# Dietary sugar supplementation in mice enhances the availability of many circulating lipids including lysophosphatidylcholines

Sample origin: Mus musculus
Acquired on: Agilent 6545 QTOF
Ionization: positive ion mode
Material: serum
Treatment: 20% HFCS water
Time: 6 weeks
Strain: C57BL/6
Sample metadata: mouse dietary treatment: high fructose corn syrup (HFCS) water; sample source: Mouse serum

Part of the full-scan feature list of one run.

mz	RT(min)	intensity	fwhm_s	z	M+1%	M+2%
171.1	2.33	5.0e2	6	-	-	-
251.2	2.33	4.6e2	5	-	-	-
996.6	2.33	4.3e2	8	1	63	-
725.5	2.34	1.1e3	11	-	-	-
480.3	2.34	8.3e2	5	-	-	-
726.0	2.34	5.8e2	16	-	-	-
1496.6	2.34	4.0e2	26	-	-	-
498.8	2.34	1.3e3	6	-	-	-
1320.7	2.34	5.4e2	122	-	-	-
267.2	2.35	7.6e2	9	-	-	-
254.3	2.35	7.2e2	8	-	-	-
272.3	2.36	1.8e3	5	1	24	-
302.2	2.36	1.1e3	6	-	-	-
668.0	2.37	5.4e2	29	-	-	-
186.2	2.37	5.4e2	5	-	-	-
525.3	2.37	5.0e2	8	-	-	-
412.9	2.37	3.5e2	8	-	-	-
924.8	2.38	9.4e2	90	-	-	-
236.2	2.38	4.8e2	6	-	-	-
436.3	2.38	4.6e2	6	-	-	-
481.3	2.38	3.4e2	6	-	-	-
1474.7	2.38	5.0e2	53	-	-	-
760.5	2.38	3.6e2	18	-	-	-
227.3	2.40	8.8e2	7	-	-	-
484.0	2.40	8.7e2	12	-	-	-
480.3	2.40	7.5e2	4	-	-	-
288.3	2.40	6.4e2	8	-	-	-
409.2	2.41	1.9e3	7	1	28	-
425.1	2.41	3.4e2	5	-	-	-
214.9	2.42	3.4e2	14	-	-	-
572.4	2.43	5.6e2	8	-	-	-
321.3	2.43	7.5e2	9	-	-	-
370.2	2.43	5.2e2	8	-	-	-
256.3	2.44	4.9e2	6	-	-	-
313.2	2.46	1.3e3	9	1	24	-
431.2	2.46	9.5e2	7	-	-	-
182.2	2.46	4.2e2	6	-	-	-
379.2	2.48	1.7e3	7	1	24	-
446.0	2.48	4.5e2	7	-	-	-
291.2	2.48	3.9e2	7	-	-	-
404.2	2.48	3.7e2	4	-	-	-
357.2	2.48	3.7e2	5	-	-	-
208.2	2.48	3.3e2	5	-	-	-
616.5	2.48	1.6e3	11	1	44	-
369.2	2.48	1.1e3	7	-	-	-
331.1	2.48	1.0e3	8	-	-	-
238.1	2.48	8.5e2	7	-	-	-
1078.8	2.48	6.6e2	111	-	-	-
441.4	2.48	5.0e2	7	-	-	-
542.4	2.49	1.1e3	9	1	32	-
357.3	2.49	6.4e2	6	-	-	-
386.2	2.49	6.3e2	7	-	-	-
1298.7	2.50	6.0e2	139	-	-	-
470.3	2.50	4.6e2	5	-	-	-
469.4	2.50	4.0e2	5	-	-	-
395.2	2.50	3.5e2	6	-	-	-
786.5	2.51	3.8e2	4	-	-	-
456.3	2.52	1.3e3	7	1	35	-
251.2	2.52	6.8e2	4	-	-	-
394.3	2.52	4.5e2	6	-	-	-
804.5	2.52	3.4e2	7	-	-	-
297.2	2.53	1.0e3	14	-	-	-
393.8	2.53	8.9e2	5	1	42	-
444.3	2.53	3.5e2	7	-	-	-
455.4	2.53	7.5e2	7	-	-	-
256.3	2.53	3.9e2	12	-	-	-
668.0	2.54	4.2e2	4	-	-	-
251.1	2.55	9.2e2	7	-	-	-
279.2	2.55	5.0e2	19	-	-	-
410.2	2.55	3.8e2	5	-	-	-
405.1	2.55	3.3e2	6	-	-	-
251.2	2.57	7.0e2	8	-	-	-
371.3	2.57	5.0e2	10	-	-	-
370.3	2.59	1.9e3	10	-	-	-
473.4	2.59	1.1e3	10	1	39	-
487.4	2.60	1.8e3	8	1	38	-
186.2	2.60	1.0e3	5	-	-	-
295.2	2.60	9.1e2	12	-	-	-
323.1	2.60	7.0e2	8	-	-	-
334.3	2.60	4.4e2	10	-	-	-
515.4	2.60	3.7e2	6	-	-	-
502.4	2.61	4.7e2	8	-	-	-
760.5	2.61	3.6e2	10	-	-	-
231.2	2.63	1.2e3	6	-	-	-
335.2	2.63	4.6e2	25	-	-	-
305.3	2.64	6.7e2	8	-	-	-
227.2	2.64	4.1e2	6	-	-	-
568.3	2.65	4.4e2	14	-	-	-
290.3	2.65	4.2e2	9	-	-	-
237.2	2.65	4.1e2	8	-	-	-
382.3	2.66	4.0e2	8	-	-	-
414.3	2.67	5.0e2	13	-	-	-
230.2	2.68	1.9e3	8	-	-	-
447.2	2.68	3.6e2	5	-	-	-
403.3	2.69	5.2e2	6	-	-	-
219.1	2.70	7.6e2	18	-	-	-
630.4	2.71	4.0e2	6	-	-	-
281.2	2.72	5.1e2	8	-	-	-
848.5	2.73	3.5e2	4	-	-	-
600.4	2.74	7.0e2	9	-	-	-
534.3	2.75	5.2e2	7	-	-	-
214.9	2.75	3.6e2	13	-	-	-
674.5	2.76	1.2e3	10	-	-	-
470.3	2.77	2.1e3	8	1	37	-
386.2	2.78	7.4e2	7	-	-	-
880.8	2.79	3.5e2	12	-	-	-
457.3	2.80	1.1e3	6	-	-	-
313.1	2.80	8.7e2	8	-	-	-
572.4	2.80	3.4e2	4	-	-	-
281.2	2.81	9.6e2	7	-	-	-
299.2	2.81	4.7e2	7	-	-	-
410.2	2.82	6.5e2	8	-	-	-
413.2	2.82	4.0e2	6	-	-	-
391.1	2.82	3.9e2	7	-	-	-
1474.7	2.82	3.8e2	53	-	-	-
251.1	2.83	1.4e3	7	1	20	-
242.9	2.83	4.2e2	27	-	-	-
323.1	2.84	1.2e3	7	-	-	-
1144.7	2.84	4.9e2	137	-	-	-
502.4	2.84	3.4e2	3	-	-	-
675.9	2.85	5.3e2	12	-	-	-
697.9	2.85	4.4e2	8	-	-	-
412.9	2.85	4.0e2	10	-	-	-
424.2	2.85	3.5e2	5	-	-	-
302.3	2.87	9.1e2	6	-	-	-
286.3	2.88	4.0e2	18	-	-	-
675.4	2.89	7.3e2	10	-	-	-
323.3	2.89	4.0e2	7	-	-	-
654.4	2.89	3.7e2	10	-	-	-
946.8	2.90	1.0e3	78	-	-	-
697.4	2.90	5.1e2	9	-	-	-
184.1	2.91	6.7e2	8	-	-	-
283.2	2.92	4.7e2	4	-	-	-
499.4	2.92	3.6e2	7	-	-	-
653.4	2.92	9.0e2	10	-	-	-
653.9	2.92	8.2e2	10	-	-	-
278.2	2.92	7.5e2	8	-	-	-
483.6	2.92	3.6e2	6	-	-	-
522.2	2.93	5.2e2	8	-	-	-
518.3	2.93	3.3e2	4	-	-	-
449.1	2.94	7.5e2	8	-	-	-
632.4	2.94	4.9e2	10	-	-	-
485.4	2.94	3.4e2	5	-	-	-
669.5	2.97	4.7e2	5	-	-	-
588.8	2.97	3.5e2	30	-	-	-
631.4	2.97	1.4e3	8	-	-	-
631.9	2.97	1.2e3	9	-	-	-
592.3	2.97	4.5e2	9	-	-	-
609.4	2.99	1.7e3	12	-	-	-
396.9	2.99	1.7e3	114	-	-	-
609.9	2.99	1.2e3	11	-	-	-
488.4	2.99	7.2e2	12	-	-	-
647.9	2.99	5.0e2	5	-	-	-
647.4	3.00	5.8e2	8	-	-	-
1156.7	3.01	4.2e2	10	1	70	-
515.4	3.02	1.8e3	5	1	33	-
550.9	3.02	1.7e3	139	-	-	-
468.3	3.02	1.2e3	7	1	30	-
1100.8	3.02	7.9e2	110	-	-	-
610.4	3.02	7.4e2	5	-	-	-
625.4	3.02	6.6e2	7	-	-	-
566.3	3.03	1.0e3	7	1	41	-
625.9	3.03	4.0e2	7	-	-	-
587.4	3.05	2.3e3	11	1	29	-
565.9	3.05	1.7e3	12	1	28	-
1113.7	3.05	4.2e2	9	-	-	-
880.8	3.05	3.4e2	8	-	-	-
566.4	3.06	7.8e2	11	-	-	-
732.5	3.06	6.2e2	11	1	49	-
716.4	3.06	3.7e2	11	-	-	-
587.9	3.06	1.6e3	11	-	-	-
288.3	3.06	8.0e2	8	-	-	-
603.4	3.06	6.6e2	9	-	-	-
503.4	3.06	3.8e2	9	-	-	-
487.4	3.07	2.1e3	5	-	-	-
277.2	3.07	7.1e2	26	-	-	-
603.9	3.07	5.4e2	10	-	-	-
241.2	3.09	4.8e2	8	-	-	-
200.2	3.09	4.5e2	5	-	-	-
1112.7	3.10	6.4e2	12	-	-	-
1496.6	3.10	4.0e2	59	-	-	-
264.2	3.11	2.0e3	5	-	-	-
515.4	3.11	1.7e3	4	-	-	-
748.8	3.11	1.2e3	28	-	-	-
334.2	3.11	1.2e3	6	1	25	30
581.9	3.11	6.0e2	6	-	-	-
1024.6	3.11	1.7e3	12	-	-	-
581.4	3.11	1.2e3	4	-	-	-
1068.6	3.11	1.2e3	11	1	58	-
245.2	3.11	1.1e3	6	-	-	-
219.2	3.11	8.7e2	5	-	-	-
658.5	3.11	5.2e2	10	-	-	-
486.3	3.12	1.2e3	6	-	-	-
559.4	3.13	1.1e3	9	1	43	-
559.9	3.13	7.6e2	7	-	-	-
455.2	3.13	6.5e2	8	-	-	-
543.8	3.14	1.6e3	12	-	-	-
399.2	3.14	1.2e3	7	-	-	-
1025.6	3.14	1.1e3	11	1	35	-
726.8	3.15	1.1e3	179	-	-	-
640.9	3.15	5.5e2	10	-	-	-
372.3	3.16	1.1e3	8	-	-	-
982.6	3.16	6.1e2	11	-	-	-
537.9	3.16	6.0e2	7	-	-	-
412.9	3.16	4.3e2	24	-	-	-
516.4	3.16	3.8e2	5	-	-	-
588.8	3.16	3.3e2	4	-	-	-
521.8	3.16	1.8e3	12	-	-	-
371.3	3.16	1.5e3	4	-	-	-
522.3	3.16	6.7e2	11	-	-	-
268.3	3.17	6.8e2	6	-	-	-
537.4	3.18	1.3e3	9	-	-	-
640.4	3.18	9.4e2	7	-	-	-
543.4	3.18	3.9e2	7	-	-	-
374.9	3.19	2.0e3	197	-	-	-
371.3	3.19	1.5e3	3	-	-	-
499.8	3.20	1.5e3	11	-	-	-
924.8	3.20	9.8e2	50	-	-	-
515.9	3.20	6.1e2	11	-	-	-
477.8	3.21	1.0e3	11	-	-	-
968.8	3.21	5.2e2	9	-	-	-
491.3	3.21	3.9e2	6	-	-	-
981.6	3.21	1.4e3	11	-	-	-
792.8	3.21	4.8e2	50	-	-	-
242.9	3.21	4.6e2	52	-	-	-
570.3	3.21	4.4e2	7	-	-	-
493.4	3.22	1.3e3	10	-	-	-
331.2	3.22	6.6e2	6	-	-	-
937.6	3.23	2.2e3	10	1	33	-
477.3	3.23	2.0e3	12	1	24	-
455.3	3.23	8.5e2	9	-	-	-
567.4	3.24	6.4e2	7	-	-	-
493.9	3.24	6.3e2	11	-	-	-
455.8	3.26	6.5e2	9	-	-	-
163.1	3.26	4.8e2	9	-	-	-
471.3	3.26	1.3e3	9	-	-	-
390.9	3.26	3.5e2	17	-	-	-
471.8	3.28	5.3e2	10	-	-	-
880.6	3.31	6.8e2	10	-	-	-
206.2	3.31	6.0e2	5	-	-	-
748.8	3.31	1.0e3	6	-	-	-
449.3	3.31	7.4e2	11	-	-	-
850.5	3.32	8.9e2	13	-	-	-
881.6	3.33	3.3e2	7	-	-	-
495.3	3.35	2.0e3	9	1	23	-
286.3	3.36	2.2e3	9	1	25	-
836.6	3.36	1.0e3	10	1	53	-
258.3	3.36	5.4e2	7	-	-	-
449.8	3.37	6.0e2	11	-	-	-
427.3	3.38	6.8e2	10	-	-	-
214.9	3.38	3.3e2	16	-	-	-
418.9	3.40	7.0e2	5	-	-	-
284.3	3.43	9.5e2	9	-	-	-
792.6	3.44	1.5e3	9	1	47	-
749.5	3.44	8.4e2	9	-	-	-
456.3	3.44	6.3e2	7	-	-	-
792.8	3.44	4.8e2	35	-	-	-
470.3	3.45	4.0e2	7	-	-	-
297.2	3.45	3.9e2	5	-	-	-
535.3	3.46	3.8e2	7	-	-	-
313.1	3.46	3.6e2	9	-	-	-
748.5	3.50	1.9e3	10	-	-	-
398.3	3.50	1.9e3	13	1	31	-
300.3	3.50	4.9e2	12	-	-	-
200.2	3.50	4.1e2	5	-	-	-
790.6	3.50	3.5e2	8	-	-	-
386.2	3.51	4.1e2	7	-	-	-
968.8	3.52	4.4e2	41	-	-	-
440.9	3.52	4.0e2	31	-	-	-
469.4	3.53	3.8e2	7	-	-	-
718.4	3.54	5.8e2	11	-	-	-
516.3	3.54	3.9e2	10	-	-	-
483.4	3.55	5.2e2	8	-	-	-
705.5	3.56	9.8e2	10	-	-	-
283.2	3.58	5.5e2	7	-	-	-
748.8	3.59	1.3e3	17	-	-	-
513.3	3.59	3.3e2	6	-	-	-
253.2	3.60	7.3e2	13	-	-	-
301.2	3.60	4.3e2	7	-	-	-
512.3	3.61	1.1e3	8	-	-	-
547.3	3.61	5.3e2	8	-	-	-
662.5	3.61	3.5e2	6	-	-	-
572.4	3.62	6.5e2	8	-	-	-
566.3	3.62	5.1e2	7	-	-	-
766.3	3.65	9.5e2	7	-	-	-
286.3	3.65	1.1e3	11	-	-	-
664.5	3.65	4.2e2	6	-	-	-
578.4	3.65	3.7e2	8	-	-	-
590.3	3.66	2.2e3	7	1	32	-
300.3	3.66	4.8e2	8	-	-	-
268.3	3.67	1.8e3	13	-	-	-
296.3	3.67	1.4e3	10	1	30	-
516.4	3.67	9.9e2	9	-	-	-
550.3	3.67	5.6e2	7	-	-	-
390.9	3.69	3.6e2	9	-	-	-
584.4	3.70	1.7e3	10	1	43	-
442.4	3.70	8.8e2	11	1	45	-
542.3	3.70	7.1e2	7	-	-	-
284.3	3.70	5.7e2	9	-	-	-
516.4	3.71	9.4e2	7	-	-	-
760.5	3.71	3.8e2	16	-	-	-
620.4	3.72	5.2e2	8	-	-	-
226.3	3.73	3.8e2	5	-	-	-
269.3	3.74	4.3e2	9	-	-	-
255.2	3.74	3.8e2	6	-	-	-
777.3	3.74	3.7e2	11	-	-	-
185.1	3.75	5.1e2	11	-	-	-
576.4	3.76	5.4e2	9	-	-	-
530.4	3.76	5.3e2	20	-	-	-
540.3	3.77	9.2e2	11	1	50	-
448.3	3.77	4.6e2	10	-	-	-
440.4	3.77	4.3e2	2	-	-	-
574.4	3.77	3.5e2	6	-	-	-
332.3	3.79	1.7e3	10	1	29	-
502.4	3.81	4.1e2	5	-	-	-
615.2	3.83	4.7e2	13	-	-	-
792.1	3.84	4.8e2	10	-	-	-
511.4	3.84	3.3e2	7	-	-	-
763.3	3.84	1.0e3	12	1	50	-
362.3	3.84	9.3e2	11	-	-	-
258.3	3.84	4.3e2	6	-	-	-
614.2	3.85	1.1e3	12	-	-	-
175.1	3.85	6.7e2	9	-	-	-
814.1	3.85	6.1e2	11	-	-	-
562.4	3.86	7.9e2	17	-	-	-
532.4	3.86	5.7e2	8	-	-	-
554.3	3.86	5.1e2	6	-	-	-
749.3	3.87	1.3e3	14	1	53	-
548.4	3.87	3.6e2	7	-	-	-
617.4	3.88	8.4e2	7	1	35	-
467.4	3.88	7.1e2	7	-	-	-
742.4	3.89	7.2e2	10	1	60	-
265.3	3.89	5.9e2	9	-	-	-
1159.5	3.89	5.0e2	3	1	78	-
424.3	3.89	7.2e2	13	-	-	-
590.4	3.90	4.3e2	8	-	-	-
440.9	3.90	3.9e2	4	-	-	-
742.3	3.91	1.0e3	8	-	-	-
300.3	3.92	3.4e2	4	-	-	-
655.3	3.93	1.4e3	10	1	43	-
756.4	3.94	3.7e2	11	-	-	-
488.4	3.94	6.3e2	8	-	-	-
283.2	3.94	3.5e2	12	-	-	-
482.3	3.98	1.6e3	8	1	34	-
423.3	3.98	1.2e3	9	-	-	-
568.4	3.98	5.6e2	10	-	-	-
718.3	4.01	1.6e3	7	-	-	-
258.3	4.01	5.5e2	3	-	-	-
444.3	4.01	4.6e2	7	-	-	-
546.9	4.02	3.6e2	5	-	-	-
239.1	4.02	3.5e2	7	-	-	-
258.2	4.03	4.9e2	3	-	-	-
719.3	4.04	5.7e2	7	-	-	-
740.3	4.04	4.0e2	4	-	-	-
1039.7	4.04	3.6e2	2	-	-	-
916.2	4.04	3.3e2	6	-	-	-
558.3	4.04	4.1e2	4	-	-	-
524.9	4.06	5.2e2	12	-	-	-
379.3	4.07	2.0e3	8	1	22	-
401.3	4.07	5.0e2	9	-	-	-
466.4	4.08	3.9e2	7	-	-	-
760.5	4.08	3.8e2	6	-	-	-
986.7	4.08	3.6e2	5	-	-	-
524.4	4.09	7.2e2	3	-	-	-
474.1	4.09	4.4e2	8	-	-	-
352.3	4.11	2.2e3	8	-	-	-
502.3	4.11	8.8e2	13	-	-	-
534.3	4.12	8.1e2	9	-	-	-
336.3	4.12	6.1e2	7	-	-	-
425.8	4.13	3.8e2	5	-	-	-
353.3	4.13	4.2e2	7	-	-	-
422.4	4.14	4.5e2	9	-	-	-
390.9	4.14	4.0e2	4	-	-	-
293.3	4.14	3.7e2	7	-	-	-
447.2	4.15	8.7e2	9	-	-	-
501.4	4.15	3.9e2	5	-	-	-
357.3	4.15	3.9e2	6	-	-	-
214.9	4.15	3.4e2	9	-	-	-
548.3	4.16	6.1e2	9	-	-	-
943.6	4.16	3.4e2	6	-	-	-
571.4	4.17	1.8e3	8	1	26	-
848.5	4.18	3.7e2	22	-	-	-
748.8	4.19	1.2e3	34	-	-	-
479.3	4.19	5.2e2	8	-	-	-
292.3	4.19	5.0e2	7	-	-	-
480.3	4.21	6.2e2	10	-	-	-
308.3	4.21	5.2e2	7	-	-	-
291.3	4.22	2.1e3	8	-	-	-
898.6	4.22	7.1e2	11	-	-	-
968.8	4.22	5.6e2	51	-	-	-
1144.7	4.23	5.0e2	52	-	-	-
942.6	4.23	4.8e2	12	-	-	-
480.8	4.23	4.1e2	10	-	-	-
705.4	4.23	3.9e2	9	-	-	-
478.3	4.23	1.4e3	8	-	-	-
283.3	4.24	3.8e2	9	-	-	-
412.9	4.24	3.6e2	19	-	-	-
501.4	4.25	4.2e2	2	-	-	-
151.1	4.25	3.5e2	6	-	-	-
899.6	4.27	3.8e2	7	-	-	-
